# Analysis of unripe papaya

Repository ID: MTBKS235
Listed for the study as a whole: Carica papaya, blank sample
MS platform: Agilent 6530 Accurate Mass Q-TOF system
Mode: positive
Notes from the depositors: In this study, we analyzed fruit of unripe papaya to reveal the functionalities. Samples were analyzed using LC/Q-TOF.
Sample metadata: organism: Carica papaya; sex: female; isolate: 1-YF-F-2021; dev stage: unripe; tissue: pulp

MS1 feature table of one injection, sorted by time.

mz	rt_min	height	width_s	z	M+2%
121.051	0.11	5.4e3	1	-	-
182.976	0.11	2.5e3	6	-	-
182.980	0.19	2.2e3	1	-	-
182.978	0.20	2.2e3	1	-	-
121.051	0.25	4.7e3	4	-	-
149.956	0.27	2.3e3	2	-	-
182.979	0.28	2.3e3	5	-	-
149.954	0.32	2.4e3	2	-	-
223.989	0.34	1.6e3	7	-	-
128.954	0.35	1.6e3	21	-	-
182.978	0.37	2.6e3	13	-	-
255.939	0.38	2.1e3	4	-	-
111.011	0.38	2.0e3	6	-	-
142.999	0.39	2.7e3	5	-	-
112.006	0.43	2.0e3	10	-	-
255.937	0.43	1.7e3	7	-	-
151.038	0.45	4.6e3	1	-	-
140.954	0.48	3.0e3	17	-	-
255.941	0.49	1.7e3	3	-	-
143.001	0.50	2.4e3	5	-	-
255.941	0.53	1.6e3	4	-	-
112.008	0.54	2.4e3	2	-	-
111.011	0.55	1.9e3	13	-	-
151.035	0.55	4.7e3	9	-	-
223.991	0.56	2.0e3	11	-	-
149.953	0.57	2.9e3	18	-	-
182.979	0.58	2.3e3	4	-	-
143.000	0.58	2.5e3	3	-	-
127.024	0.61	5.1e3	12	-	-
112.005	0.62	2.0e3	11	-	-
125.990	0.63	3.7e3	1	-	-
130.969	0.63	2.1e3	2	-	-
143.003	0.64	2.5e3	2	-	-
140.952	0.66	2.2e3	1	-	-
81.938	0.66	1.9e3	13	-	-
128.952	0.66	1.7e3	7	-	-
151.034	0.66	4.5e3	1	-	-
111.010	0.67	2.2e3	31	-	-
182.982	0.67	2.5e3	2	-	-
255.937	0.68	1.8e3	7	-	-
149.953	0.68	2.8e3	5	-	-
168.050	0.68	2.7e3	4	-	-
130.967	0.70	2.0e3	4	-	-
151.037	0.71	4.7e3	3	-	-
140.955	0.71	2.7e3	3	-	-
143.002	0.71	2.5e3	2	-	-
97.969	0.72	4.4e3	57	-	-
168.049	0.76	2.7e3	4	-	-
182.977	0.77	2.7e3	3	-	-
151.949	0.77	1.6e3	5	-	-
140.953	0.78	2.7e3	4	-	-
255.943	0.78	1.6e3	4	-	-
122.964	0.78	4.7e3	27	-	-
158.001	0.79	4.4e3	5	-	-
149.952	0.80	2.8e3	4	-	-
125.987	0.81	4.1e3	19	-	-
151.034	0.82	5.1e3	7	-	-
168.051	0.82	3.3e3	9	-	-
143.004	0.82	2.4e3	2	-	-
128.953	0.82	2.1e3	9	-	-
130.969	0.82	1.6e3	2	-	-
158.004	0.83	4.2e3	6	-	-
140.957	0.83	2.5e3	6	-	-
182.979	0.84	2.3e3	4	-	-
151.952	0.85	1.7e3	4	-	-
128.950	0.87	1.7e3	1	-	-
255.939	0.88	1.8e3	5	-	-
149.955	0.88	2.8e3	8	-	-
130.965	0.88	2.1e3	16	-	-
151.037	0.89	4.3e3	8	-	-
143.000	0.90	2.7e3	23	-	-
140.953	0.90	2.3e3	4	-	-
168.048	0.91	2.4e3	3	-	-
158.001	0.92	3.9e3	2	-	-
125.985	0.93	4.0e3	13	-	-
151.033	0.93	4.7e3	2	-	-
149.952	0.94	2.6e3	10	-	-
140.957	0.95	2.1e3	8	-	-
158.004	0.96	3.3e3	2	-	-
168.053	0.96	2.8e3	2	-	-
182.977	0.96	1.9e3	2	-	-
151.035	0.98	5.0e3	18	-	-
182.979	0.99	2.1e3	1	-	-
223.987	1.00	1.7e3	8	-	-
151.951	1.00	1.6e3	12	-	-
255.936	1.02	1.6e3	6	-	-
158.002	1.04	3.6e3	19	-	-
130.966	1.04	1.9e3	8	-	-
182.979	1.05	2.0e3	4	-	-
128.949	1.06	1.7e3	2	-	-
168.050	1.08	2.8e3	13	-	-
127.024	1.09	4.9e3	27	-	-
151.038	1.10	4.2e3	2	-	-
122.966	1.12	3.2e3	3	-	-
149.955	1.14	2.5e3	5	-	-
223.990	1.15	1.8e3	2	-	-
125.987	1.16	4.0e3	11	-	-
182.976	1.17	2.3e3	3	-	-
127.025	1.18	5.1e3	4	-	-
143.002	1.19	2.9e3	7	-	-
151.953	1.19	1.6e3	3	-	-
223.992	1.20	1.7e3	2	-	-
122.964	1.21	4.0e3	12	1	-
130.968	1.21	2.5e3	2	-	-
128.954	1.22	1.9e3	4	-	-
140.954	1.22	2.2e3	25	-	-
182.977	1.23	2.2e3	5	-	-
151.034	1.26	5.2e3	8	-	-
149.952	1.26	2.8e3	22	-	-
151.037	1.28	4.6e3	5	-	-
143.001	1.29	2.6e3	7	-	-
158.004	1.31	3.5e3	7	-	-
127.026	1.32	4.5e3	5	-	-
128.953	1.33	1.6e3	4	-	-
125.988	1.34	3.7e3	4	-	-
122.964	1.36	3.4e3	17	-	-
128.950	1.36	1.9e3	6	-	-
130.969	1.40	2.1e3	3	-	-
125.988	1.42	3.5e3	2	-	-
158.004	1.42	3.4e3	2	-	-
96.962	1.43	2.1e3	49	-	-
151.949	1.44	1.6e3	8	-	-
128.951	1.45	1.6e3	1	-	-
158.001	1.46	4.1e3	13	-	-
182.981	1.46	2.3e3	1	-	-
130.965	1.46	2.2e3	23	-	-
470.272	1.49	2.0e3	3	-	-
151.948	1.52	1.7e3	3	-	-
128.951	1.53	1.8e3	6	-	-
470.267	1.54	3.2e3	3	-	-
140.960	1.57	1.9e3	2	-	-
470.269	1.59	2.2e3	4	-	-
67.020	1.60	4.6e3	8	-	-
257.937	1.60	1.7e3	3	-	-
129.979	1.60	1.7e3	6	-	-
167.014	1.61	2.8e3	2	-	-
140.966	1.61	1.9e3	3	-	-
284.926	1.61	2.8e3	5	1	-
271.946	1.61	2.0e3	6	-	-
427.914	1.61	1.8e3	4	-	-
525.905	1.61	1.6e3	5	-	-
385.925	1.61	3.6e3	6	-	-
313.923	1.61	3.1e3	5	-	-
412.923	1.61	2.7e3	5	-	-
156.049	1.61	2.6e3	6	-	-
297.944	1.61	2.4e3	6	-	-
336.921	1.61	2.0e3	5	-	-
144.003	1.61	2.0e3	8	-	-
222.941	1.61	1.9e3	5	-	-
115.021	1.61	1.6e3	4	-	-
283.031	1.62	5.4e3	6	-	-
138.973	1.62	3.0e3	6	-	-
441.970	1.62	2.4e3	3	-	-
524.903	1.62	2.1e3	4	-	-
542.880	1.62	1.7e3	5	-	-
514.882	1.62	1.6e3	6	-	-
383.930	1.62	5.4e3	5	-	-
284.030	1.62	5.1e3	6	1	-
269.949	1.62	4.4e3	6	-	-
298.941	1.62	3.1e3	6	-	-
442.880	1.62	3.0e3	5	1	-
640.881	1.62	2.9e3	5	-	-
440.967	1.62	2.6e3	5	-	-
639.885	1.62	2.5e3	4	-	-
424.955	1.62	2.2e3	5	-	-
642.875	1.62	1.8e3	5	1	-
526.902	1.62	1.8e3	6	-	-
414.895	1.62	1.7e3	3	-	-
398.906	1.63	5.7e3	5	-	-
70.981	1.63	3.6e3	7	-	-
185.961	1.63	3.5e3	4	-	-
314.920	1.63	3.3e3	5	-	-
399.907	1.63	2.9e3	5	-	-
244.002	1.63	2.6e3	4	-	-
641.879	1.63	2.3e3	5	-	-
370.959	1.63	2.1e3	6	-	-
427.907	1.63	2.0e3	2	-	-
200.940	1.63	5.6e3	5	-	-
184.024	1.63	5.0e3	7	-	-
83.035	1.63	4.8e3	8	-	-
400.904	1.63	3.8e3	5	-	-
299.046	1.63	3.7e3	6	-	-
337.965	1.63	3.0e3	6	-	-
428.902	1.63	2.9e3	5	-	-
386.925	1.63	2.8e3	5	-	-
108.962	1.63	2.8e3	6	-	-
425.952	1.63	2.7e3	5	-	-
411.923	1.63	2.5e3	5	-	-
638.883	1.63	2.4e3	5	-	-
496.908	1.63	2.3e3	5	-	-
512.889	1.63	2.1e3	5	-	-
270.027	1.63	2.0e3	5	-	-
300.046	1.63	1.7e3	5	-	-
414.215	1.63	1.7e3	8	-	-
556.862	1.63	1.6e3	4	-	-
338.918	1.63	1.6e3	2	-	-
296.943	1.64	5.6e3	6	-	-
186.066	1.64	3.6e3	8	-	-
423.954	1.64	3.4e3	5	-	-
69.984	1.64	3.3e3	7	-	-
442.965	1.64	2.2e3	6	-	-
656.859	1.64	1.6e3	5	-	-
154.036	1.64	1.6e3	7	-	-
230.889	1.64	1.6e3	7	-	-
199.942	1.64	5.7e3	6	-	-
410.922	1.64	3.8e3	5	-	-
272.952	1.64	3.7e3	8	-	-
328.897	1.64	2.6e3	6	-	-
540.881	1.64	2.1e3	4	-	-
498.906	1.64	2.1e3	5	-	-
258.982	1.64	1.7e3	5	-	-
68.017	1.64	4.9e3	7	-	-
187.064	1.64	2.9e3	6	-	-
263.934	1.64	2.0e3	6	-	-
268.014	1.65	2.2e3	6	-	-
114.988	1.65	3.6e3	8	-	-
252.162	1.65	2.7e3	6	-	-
201.043	1.65	1.8e3	8	-	-
167.012	1.66	2.6e3	3	-	-
149.952	1.68	2.4e3	7	-	-
149.954	1.69	2.6e3	4	-	-
130.969	1.70	1.8e3	2	-	-
130.966	1.71	1.9e3	5	-	-
158.001	1.71	3.1e3	6	-	-
295.149	1.71	2.4e3	3	-	-
96.963	1.71	1.7e3	6	-	-
188.175	1.71	1.6e3	5	-	-
122.964	1.72	2.9e3	7	-	-
151.950	1.72	1.8e3	8	-	-
291.156	1.72	3.6e3	3	-	-
471.219	1.72	3.0e3	5	-	-
264.108	1.73	4.1e3	3	-	-
209.096	1.73	1.6e3	3	2	-
246.096	1.73	5.3e3	3	1	-
218.101	1.73	4.8e3	4	2	-
97.967	1.73	4.1e3	2	-	-
350.228	1.73	2.1e3	4	-	-
148.113	1.73	2.0e3	2	-	-
246.180	1.74	2.0e3	3	-	-
180.078	1.74	2.0e3	2	-	-
319.155	1.74	4.7e3	2	-	-
300.118	1.74	4.3e3	3	1	-
102.055	1.75	5.5e3	5	-	-
342.138	1.75	3.6e3	5	-	-
180.085	1.76	1.7e3	1	-	-
190.162	1.76	4.6e3	5	1	-
347.120	1.76	2.7e3	3	1	-
140.009	1.76	1.6e3	6	-	-
224.113	1.77	1.9e3	5	-	-
223.025	1.77	2.0e3	2	-	-
385.077	1.77	1.6e3	4	-	-
227.114	1.78	3.5e3	5	-	-
356.085	1.78	2.0e3	4	-	-
375.125	1.78	4.5e3	5	1	-
488.787	1.78	3.5e3	3	1	66
298.992	1.78	2.7e3	3	-	-
336.844	1.78	2.9e3	3	-	-
404.827	1.78	2.8e3	3	-	-
413.081	1.78	2.3e3	5	-	-
380.095	1.79	3.7e3	2	-	-
444.797	1.79	2.0e3	2	-	-
140.011	1.79	1.7e3	3	-	-
572.746	1.80	2.5e3	4	-	-
334.992	1.80	2.2e3	2	-	-
358.832	1.80	3.2e3	4	-	-
418.951	1.80	2.4e3	4	-	-
694.677	1.80	2.3e3	4	-	-
862.605	1.80	1.8e3	3	-	-
442.793	1.81	5.3e3	4	-	-
462.766	1.81	3.9e3	3	-	-
374.897	1.81	3.0e3	2	-	-
714.650	1.81	2.6e3	3	-	-
1132.467	1.81	2.5e3	2	-	-
444.791	1.81	2.2e3	3	-	-
778.640	1.81	1.7e3	3	-	-
276.871	1.81	1.7e3	3	-	-
696.674	1.81	1.6e3	2	-	-
878.578	1.81	5.7e3	3	1	-
376.804	1.81	5.0e3	3	-	-
294.842	1.81	4.9e3	4	-	-
964.537	1.81	4.9e3	2	-	-
962.540	1.81	4.1e3	3	1	-
528.753	1.81	3.4e3	3	-	-
1046.494	1.81	3.1e3	2	1	-
630.685	1.81	2.8e3	1	-	-
963.536	1.81	2.4e3	2	-	-
190.911	1.81	2.2e3	4	-	-
921.555	1.81	2.2e3	2	-	-
612.713	1.81	1.8e3	3	-	-
1130.459	1.81	1.7e3	2	1	-
1005.522	1.81	1.6e3	2	1	-
796.623	1.81	5.8e3	2	-	-
1048.500	1.81	4.1e3	2	1	-
837.608	1.82	1.8e3	2	-	-
798.682	1.83	2.4e3	2	-	-
351.211	1.83	3.8e3	3	-	-
706.869	1.83	3.3e3	2	1	-
790.827	1.83	2.5e3	2	-	-
632.771	1.83	2.4e3	2	-	-
612.802	1.83	2.3e3	2	-	-
481.922	1.83	2.0e3	3	-	-
571.754	1.83	1.9e3	2	-	-
389.167	1.83	1.8e3	4	-	-
444.878	1.83	1.6e3	2	-	-
622.907	1.84	4.3e3	2	1	-
397.962	1.84	1.9e3	3	-	-
630.858	1.84	4.4e3	1	-	-
151.951	1.84	3.5e3	2	-	-
319.874	1.84	2.6e3	2	-	-
716.819	1.84	2.4e3	1	-	-
259.985	1.84	2.1e3	2	-	-
181.962	1.84	1.9e3	2	-	-
193.000	1.84	1.8e3	2	-	-
306.948	1.84	1.7e3	1	-	-
481.928	1.84	1.7e3	2	-	-
624.992	1.85	4.0e3	2	1	32
464.941	1.85	2.8e3	1	-	-
218.041	1.85	2.3e3	2	-	-
716.906	1.85	1.9e3	2	-	-
314.003	1.85	5.6e3	2	-	-
484.012	1.85	3.8e3	1	-	-
212.845	1.85	3.6e3	4	-	-
321.960	1.85	2.7e3	1	-	-
192.997	1.85	2.1e3	2	-	-
355.048	1.85	1.6e3	3	-	-
711.043	1.86	5.6e3	1	1	32
336.948	1.86	4.0e3	4	-	-
555.050	1.86	2.9e3	1	-	-
351.972	1.86	1.6e3	1	-	-
385.042	1.86	3.7e3	2	-	-
303.066	1.86	3.0e3	2	-	-
289.078	1.86	3.0e3	2	-	-
873.091	1.86	1.8e3	1	-	-
703.086	1.86	5.1e3	2	1	34
298.992	1.86	4.8e3	2	-	-
289.081	1.86	2.6e3	3	-	-
84.045	1.86	2.5e3	1	-	-
506.955	1.86	2.4e3	2	-	-
174.892	1.86	1.8e3	2	-	-
173.014	1.87	4.2e3	2	-	-
468.998	1.87	3.1e3	2	-	-
631.052	1.87	2.5e3	2	-	-
167.023	1.87	2.0e3	2	-	-
306.060	1.87	5.0e3	3	-	-
455.113	1.87	3.5e3	3	-	-
172.016	1.87	2.6e3	2	-	-
465.110	1.87	2.2e3	4	-	-
155.040	1.87	2.1e3	3	-	-
466.200	1.87	2.0e3	1	-	-
649.148	1.87	2.0e3	2	-	-
304.139	1.88	4.4e3	3	-	-
631.142	1.88	2.9e3	4	1	30
162.072	1.88	2.8e3	3	-	-
450.136	1.88	2.5e3	3	-	-
176.117	1.88	2.0e3	1	-	-
516.132	1.88	2.0e3	3	-	-
303.060	1.88	2.8e3	1	-	-
419.133	1.88	2.1e3	2	-	-
117.036	1.88	1.8e3	2	-	-
135.062	1.88	5.2e3	2	-	-
318.124	1.88	3.9e3	2	-	-
481.080	1.88	3.8e3	3	1	-
905.294	1.88	2.7e3	3	-	-
466.194	1.88	2.1e3	3	-	-
627.165	1.88	2.1e3	3	1	-
70.027	1.88	2.0e3	2	-	-
141.956	1.88	1.8e3	2	-	-
393.087	1.89	5.8e3	3	1	-
222.077	1.89	2.0e3	3	-	-
215.096	1.89	1.6e3	2	-	-
643.134	1.90	5.7e3	4	1	-
212.071	1.90	2.8e3	2	-	-
117.032	1.90	2.4e3	3	-	-
319.028	1.90	2.3e3	2	-	-
642.128	1.90	2.1e3	4	-	-
451.131	1.90	2.0e3	3	-	-
101.067	1.90	1.8e3	1	-	-
116.116	1.90	1.8e3	1	-	-
232.079	1.90	1.6e3	2	-	-
239.084	1.90	4.2e3	3	-	-
446.127	1.90	2.2e3	2	1	-
172.054	1.90	2.1e3	2	-	-
709.156	1.90	2.0e3	4	-	-
481.073	1.90	4.1e3	3	-	-
171.005	1.91	4.7e3	2	-	-
415.048	1.91	3.2e3	3	-	-
457.156	1.91	2.4e3	2	-	-
154.042	1.91	2.3e3	6	-	-
549.206	1.91	2.2e3	5	-	-
143.008	1.91	1.8e3	1	-	-
74.048	1.91	2.9e3	2	-	-
132.053	1.91	2.1e3	5	-	-
203.140	1.91	2.1e3	6	-	-
70.022	1.91	1.8e3	2	-	-
152.025	1.91	1.8e3	2	-	-
135.052	1.92	5.1e3	2	-	-
725.239	1.92	3.5e3	5	-	-
317.081	1.92	3.2e3	3	-	-
197.080	1.92	2.2e3	2	-	-
144.052	1.92	2.0e3	2	-	-
